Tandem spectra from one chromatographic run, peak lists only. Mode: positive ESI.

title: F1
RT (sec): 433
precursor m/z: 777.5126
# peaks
294.315 | 6
295.318 | 4
307.299 | 5
308.302 | 5
385.272 | 88
386.276 | 100
392.291 | 62
393.295 | 52
466.326 | 2
467.331 | 2
508.280 | 7
509.283 | 10
635.535 | 5
636.540 | 59
759.545 | 11
775.077 | 5
END

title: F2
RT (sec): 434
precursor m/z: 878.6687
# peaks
184.073 | 12
777.558 | 3
820.614 | 100
878.666 | 25
END

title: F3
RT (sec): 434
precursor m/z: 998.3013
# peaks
281.049 | 6
341.011 | 2
355.068 | 14
371.103 | 14
415.027 | 4
429.074 | 4
429.083 | 6
429.095 | 3
445.116 | 9
503.098 | 10
503.117 | 4
638.583 | 10
638.610 | 7
639.600 | 8
639.626 | 5
656.619 | 34
657.612 | 37
657.628 | 15
657.652 | 3
818.652 | 3
818.703 | 4
819.666 | 30
819.712 | 6
963.245 | 7
963.291 | 2
980.717 | 36
980.781 | 3
981.722 | 100
END

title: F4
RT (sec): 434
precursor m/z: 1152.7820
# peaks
264.266 | 1
617.595 | 1
628.604 | 2
629.598 | 3
630.604 | 5
631.619 | 1
646.608 | 6
647.611 | 13
648.622 | 21
664.622 | 1
665.632 | 2
666.633 | 35
808.659 | 1
810.653 | 1
810.681 | 1
828.678 | 2
828.712 | 1
970.723 | 1
971.690 | 1
971.752 | 1
972.722 | 8
990.722 | 7
1117.774 | 4
1134.768 | 39
1135.767 | 3
1135.793 | 2
1152.781 | 100
END

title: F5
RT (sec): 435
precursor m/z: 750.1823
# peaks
184.074 | 100
185.076 | 31
186.079 | 26
187.083 | 5
198.090 | 7
199.092 | 4
359.252 | 5
361.279 | 5
387.285 | 16
390.266 | 3
392.286 | 4
581.534 | 4
609.528 | 22
609.577 | 3
707.484 | 6
END

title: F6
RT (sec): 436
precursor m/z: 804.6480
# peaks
184.073 | 20
185.076 | 2
385.270 | 1
386.275 | 1
387.279 | 1
389.302 | 1
415.320 | 2
420.312 | 1
580.533 | 3
619.561 | 1
624.589 | 3
635.534 | 1
642.598 | 7
663.567 | 9
746.597 | 36
761.508 | 1
804.650 | 100
END

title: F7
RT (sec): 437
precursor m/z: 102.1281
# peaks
58.069 | 3
60.048 | 48
60.084 | 29
74.098 | 2
84.086 | 2
102.130 | 100
END

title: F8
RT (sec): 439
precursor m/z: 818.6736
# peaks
184.073 | 77
282.280 | 6
550.326 | 3
620.597 | 11
633.576 | 9
638.600 | 48
656.613 | 100
677.550 | 8
758.487 | 7
759.527 | 10
760.579 | 11
811.651 | 5
815.980 | 4
END

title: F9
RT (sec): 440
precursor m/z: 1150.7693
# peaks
262.253 | 2
264.274 | 2
616.591 | 3
616.611 | 3
628.599 | 17
630.626 | 3
646.608 | 54
664.597 | 1
664.620 | 5
664.639 | 2
808.660 | 6
970.690 | 3
970.714 | 5
970.741 | 4
988.709 | 3
988.743 | 2
1129.137 | 1
1132.760 | 67
1150.768 | 100
END

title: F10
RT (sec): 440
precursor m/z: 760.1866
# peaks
125.000 | 2
184.073 | 100
185.076 | 6
579.535 | 3
619.558 | 4
END

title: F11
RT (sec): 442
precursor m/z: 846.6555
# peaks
184.073 | 15
661.611 | 5
788.610 | 100
846.651 | 39
END

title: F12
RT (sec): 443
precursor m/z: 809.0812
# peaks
184.074 | 66
185.076 | 12
198.087 | 18
199.091 | 8
262.253 | 31
264.266 | 9
280.263 | 4
598.601 | 3
610.584 | 14
611.590 | 8
612.595 | 4
623.501 | 5
625.538 | 7
628.602 | 51
629.598 | 27
646.596 | 5
647.613 | 4
667.556 | 12
668.534 | 4
668.567 | 15
748.549 | 4
749.565 | 16
788.611 | 11
789.584 | 4
789.606 | 9
790.645 | 100
791.649 | 60
792.021 | 6
END

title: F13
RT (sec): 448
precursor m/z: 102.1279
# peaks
58.069 | 3
60.048 | 55
60.084 | 29
74.098 | 1
84.082 | 1
102.129 | 100
END

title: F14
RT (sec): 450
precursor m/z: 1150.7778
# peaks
262.252 | 4
616.579 | 2
628.601 | 19
630.611 | 2
646.609 | 57
664.617 | 10
808.668 | 6
970.709 | 15
988.723 | 6
1132.762 | 68
1133.789 | 2
1150.774 | 100
END

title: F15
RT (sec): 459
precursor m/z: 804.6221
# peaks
184.073 | 55
185.076 | 5
322.344 | 3
335.333 | 4
385.273 | 100
420.322 | 56
508.282 | 9
624.617 | 6
641.629 | 4
642.625 | 9
663.566 | 33
746.599 | 11
786.576 | 4
786.639 | 4
END

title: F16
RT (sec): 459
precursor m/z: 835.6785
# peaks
184.073 | 93
185.076 | 12
652.597 | 53
748.616 | 5
776.586 | 100
777.616 | 17
815.641 | 4
833.002 | 5
END

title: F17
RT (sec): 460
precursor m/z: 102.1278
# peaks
58.069 | 3
60.049 | 67
60.084 | 29
74.100 | 2
102.130 | 100
END

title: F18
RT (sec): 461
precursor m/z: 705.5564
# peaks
125.000 | 1
184.072 | 7
185.080 | 2
186.072 | 1
239.231 | 1
294.313 | 2
295.319 | 1
307.299 | 2
308.295 | 1
313.273 | 17
314.276 | 15
341.303 | 2
342.294 | 1
342.308 | 2
342.325 | 1
364.263 | 1
392.287 | 10
393.296 | 9
437.272 | 1
466.315 | 1
563.542 | 3
564.539 | 9
564.585 | 1
687.536 | 1
687.553 | 1
705.556 | 100
END

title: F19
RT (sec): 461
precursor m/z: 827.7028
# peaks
125.000 | 2
184.073 | 52
185.074 | 10
186.078 | 5
198.089 | 6
264.269 | 6
265.274 | 5
616.593 | 2
617.607 | 4
628.599 | 5
629.603 | 27
644.577 | 2
646.603 | 9
647.611 | 36
665.615 | 4
768.569 | 2
784.506 | 2
784.533 | 9
809.662 | 100
813.680 | 4
END

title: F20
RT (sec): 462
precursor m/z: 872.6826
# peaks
184.073 | 15
813.678 | 4
814.635 | 100
END

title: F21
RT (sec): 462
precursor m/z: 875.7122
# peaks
184.073 | 21
185.075 | 3
651.537 | 2
678.652 | 2
696.649 | 5
734.601 | 15
787.664 | 5
788.633 | 100
817.638 | 29
817.691 | 2
858.679 | 3
858.701 | 2
875.724 | 12
END

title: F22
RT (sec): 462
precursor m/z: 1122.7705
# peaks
385.271 | 20
600.596 | 8
618.608 | 22
618.637 | 7
623.497 | 84
636.631 | 7
780.652 | 3
780.676 | 2
942.729 | 7
960.699 | 5
1087.734 | 7
1104.735 | 13
1104.769 | 14
1104.798 | 7
1104.831 | 3
1105.728 | 4
1105.752 | 8
1119.167 | 2
1122.769 | 100
END

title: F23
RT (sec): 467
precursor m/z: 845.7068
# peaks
184.073 | 25
197.080 | 4
787.660 | 100
794.607 | 4
845.705 | 59
END

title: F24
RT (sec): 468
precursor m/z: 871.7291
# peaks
184.073 | 17
813.677 | 100
871.728 | 13
END

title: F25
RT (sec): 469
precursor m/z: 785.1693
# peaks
184.073 | 15
252.267 | 2
264.268 | 33
265.271 | 7
282.277 | 3
586.589 | 10
587.590 | 8
588.600 | 2
604.598 | 31
605.602 | 31
622.609 | 4
623.612 | 5
766.647 | 67
767.652 | 100
END

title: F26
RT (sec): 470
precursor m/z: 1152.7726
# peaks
264.269 | 5
618.621 | 4
630.613 | 23
632.614 | 3
648.623 | 86
666.628 | 11
810.671 | 7
810.700 | 3
813.681 | 3
972.720 | 21
972.759 | 3
990.737 | 9
1134.779 | 100
1135.756 | 2
END

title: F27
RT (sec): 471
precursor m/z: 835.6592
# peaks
184.073 | 2
652.594 | 14
776.585 | 24
832.987 | 1
835.656 | 100
END

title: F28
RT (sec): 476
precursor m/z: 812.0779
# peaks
184.072 | 11
262.252 | 20
263.254 | 12
280.263 | 2
613.608 | 13
615.622 | 4
630.611 | 5
631.617 | 39
649.625 | 5
752.581 | 2
793.667 | 100
794.681 | 4
END

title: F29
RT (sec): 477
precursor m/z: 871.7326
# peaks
184.073 | 17
813.676 | 100
871.725 | 15
END

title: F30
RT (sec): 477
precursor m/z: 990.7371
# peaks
264.268 | 8
618.620 | 4
630.612 | 30
632.623 | 3
648.622 | 62
666.627 | 7
810.674 | 33
828.678 | 7
972.717 | 100
990.732 | 79
END

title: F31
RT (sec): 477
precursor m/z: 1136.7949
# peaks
264.267 | 6
614.623 | 5
632.625 | 62
650.639 | 12
794.680 | 6
812.681 | 2
956.708 | 5
956.735 | 7
974.729 | 6
1118.777 | 64
1136.785 | 100
END

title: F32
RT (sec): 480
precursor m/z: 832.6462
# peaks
184.073 | 100
185.076 | 14
198.090 | 10
612.605 | 32
630.614 | 30
649.511 | 9
651.638 | 10
652.643 | 25
668.646 | 10
669.655 | 17
670.656 | 72
773.503 | 11
774.627 | 45
792.536 | 10
797.635 | 7
803.124 | 24
803.618 | 8
829.995 | 10
END

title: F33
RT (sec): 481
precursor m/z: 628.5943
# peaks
250.251 | 4
260.235 | 2
262.252 | 38
264.266 | 11
280.260 | 6
282.280 | 1
311.237 | 2
312.240 | 2
386.270 | 1
593.546 | 1
598.593 | 3
610.519 | 2
610.587 | 9
626.599 | 1
628.595 | 100
END

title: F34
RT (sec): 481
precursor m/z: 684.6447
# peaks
147.067 | 1
207.034 | 2
221.084 | 3
264.271 | 7
265.256 | 4
281.044 | 3
281.068 | 1
282.279 | 9
300.285 | 2
326.965 | 2
341.017 | 12
341.306 | 1
342.019 | 3
355.071 | 7
356.066 | 2
384.384 | 2
426.386 | 6
429.088 | 20
430.085 | 5
456.408 | 2
490.057 | 2
603.543 | 2
630.595 | 8
648.618 | 13
648.640 | 2
666.632 | 57
666.685 | 3
684.641 | 100
END

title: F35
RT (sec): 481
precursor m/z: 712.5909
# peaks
109.100 | 2
135.126 | 2
171.114 | 3
184.074 | 6
184.092 | 4
269.228 | 2
275.276 | 3
293.233 | 4
293.287 | 4
311.233 | 11
367.317 | 63
385.255 | 4
385.273 | 9
385.302 | 2
439.330 | 11
467.364 | 3
551.479 | 2
551.504 | 4
597.512 | 2
647.513 | 2
658.390 | 3
658.417 | 6
658.435 | 2
660.412 | 2
677.550 | 27
695.533 | 11
695.563 | 18
712.588 | 100
END

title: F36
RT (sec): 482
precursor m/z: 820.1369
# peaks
184.073 | 100
185.076 | 6
636.619 | 7
679.601 | 7
760.609 | 11
761.603 | 9
762.592 | 44
790.589 | 4
802.518 | 4
817.990 | 5
820.146 | 50
END

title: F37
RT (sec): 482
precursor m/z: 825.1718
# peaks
184.072 | 17
397.365 | 7
398.371 | 4
641.599 | 5
652.589 | 4
653.597 | 3
683.591 | 34
684.592 | 100
765.588 | 5
766.587 | 6
776.593 | 5
777.588 | 3
813.675 | 15
814.677 | 19
825.164 | 11
END

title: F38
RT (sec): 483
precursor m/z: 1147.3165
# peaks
266.991 | 3
268.000 | 4
341.015 | 10
355.072 | 30
356.058 | 9
356.092 | 1
371.075 | 1
371.099 | 14
372.109 | 11
429.076 | 3
429.093 | 11
430.084 | 6
430.105 | 1
445.117 | 20
446.111 | 9
504.107 | 8
812.676 | 3
813.671 | 2
825.154 | 9
833.155 | 5
835.671 | 4
836.637 | 7
836.669 | 3
837.162 | 3
837.182 | 4
1112.275 | 28
1138.665 | 5
1147.300 | 100
END

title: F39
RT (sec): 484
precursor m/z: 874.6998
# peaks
184.073 | 13
689.638 | 8
733.609 | 2
787.652 | 2
815.682 | 2
816.640 | 100
END

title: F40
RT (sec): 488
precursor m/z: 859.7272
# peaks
184.073 | 20
801.675 | 100
859.722 | 30
END

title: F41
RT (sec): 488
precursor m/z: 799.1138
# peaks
161.143 | 3
183.068 | 4
184.073 | 100
250.256 | 6
264.271 | 15
265.268 | 4
282.277 | 4
392.275 | 4
600.605 | 7
600.627 | 7
601.595 | 3
618.614 | 29
619.616 | 18
627.515 | 5
628.531 | 9
657.557 | 5
768.021 | 3
780.658 | 45
780.686 | 14
781.517 | 4
781.609 | 3
781.661 | 33
781.707 | 3
782.558 | 3
782.604 | 3
782.625 | 6
788.622 | 3
790.530 | 6
END

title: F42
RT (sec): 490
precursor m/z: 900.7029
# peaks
184.073 | 17
813.676 | 33
842.647 | 100
END

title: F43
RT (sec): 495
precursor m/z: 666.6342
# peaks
264.267 | 3
271.242 | 1
272.244 | 1
282.276 | 3
289.253 | 2
290.253 | 3
291.258 | 2
300.291 | 3
311.290 | 1
318.304 | 1
341.305 | 6
342.307 | 14
343.308 | 7
363.287 | 5
364.292 | 11
365.294 | 8
551.497 | 1
630.552 | 1
630.612 | 4
631.553 | 27
648.622 | 39
649.563 | 18
666.628 | 100
END

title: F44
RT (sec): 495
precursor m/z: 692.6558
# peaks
59.063 | 8
184.071 | 37
279.270 | 3
314.281 | 3
340.294 | 3
364.254 | 2
364.266 | 2
385.269 | 14
390.302 | 2
418.342 | 4
508.264 | 6
508.286 | 5
551.496 | 12
572.336 | 5
577.504 | 29
607.507 | 7
616.599 | 5
618.371 | 46
619.385 | 3
635.426 | 2
644.396 | 2
644.438 | 6
656.626 | 2
657.571 | 17
674.637 | 15
675.578 | 10
683.429 | 2
692.659 | 100
END

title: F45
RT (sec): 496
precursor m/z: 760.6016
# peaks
184.072 | 100
198.088 | 8
339.283 | 3
367.323 | 3
619.600 | 63
END

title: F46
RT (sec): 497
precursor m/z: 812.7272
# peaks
264.268 | 21
282.278 | 3
602.619 | 2
614.618 | 15
616.634 | 3
632.629 | 49
650.638 | 7
794.679 | 100
END

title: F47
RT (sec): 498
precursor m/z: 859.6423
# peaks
184.075 | 31
385.277 | 7
386.282 | 4
474.376 | 3
475.366 | 4
634.634 | 3
696.675 | 3
718.612 | 10
801.674 | 100
811.652 | 8
815.686 | 4
841.621 | 3
841.699 | 3
859.650 | 23
END

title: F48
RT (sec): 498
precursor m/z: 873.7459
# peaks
184.073 | 17
815.692 | 100
873.742 | 14
END

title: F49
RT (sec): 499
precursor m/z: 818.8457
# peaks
125.000 | 3
184.074 | 100
185.077 | 45
186.078 | 32
187.081 | 4
800.694 | 10
816.093 | 5
END

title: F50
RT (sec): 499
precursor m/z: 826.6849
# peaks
184.073 | 24
197.082 | 3
654.608 | 14
655.612 | 2
685.601 | 2
778.599 | 30
779.602 | 5
809.599 | 10
815.691 | 100
816.697 | 24
END

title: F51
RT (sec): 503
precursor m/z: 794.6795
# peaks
184.072 | 69
185.076 | 11
186.076 | 4
197.079 | 3
235.097 | 11
264.267 | 17
614.621 | 8
632.628 | 4
653.539 | 27
736.572 | 9
794.676 | 100
END

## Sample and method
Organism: Mus musculus
Material: kidney
Genotype: db/m
Health: control
Enos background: +/+
Title: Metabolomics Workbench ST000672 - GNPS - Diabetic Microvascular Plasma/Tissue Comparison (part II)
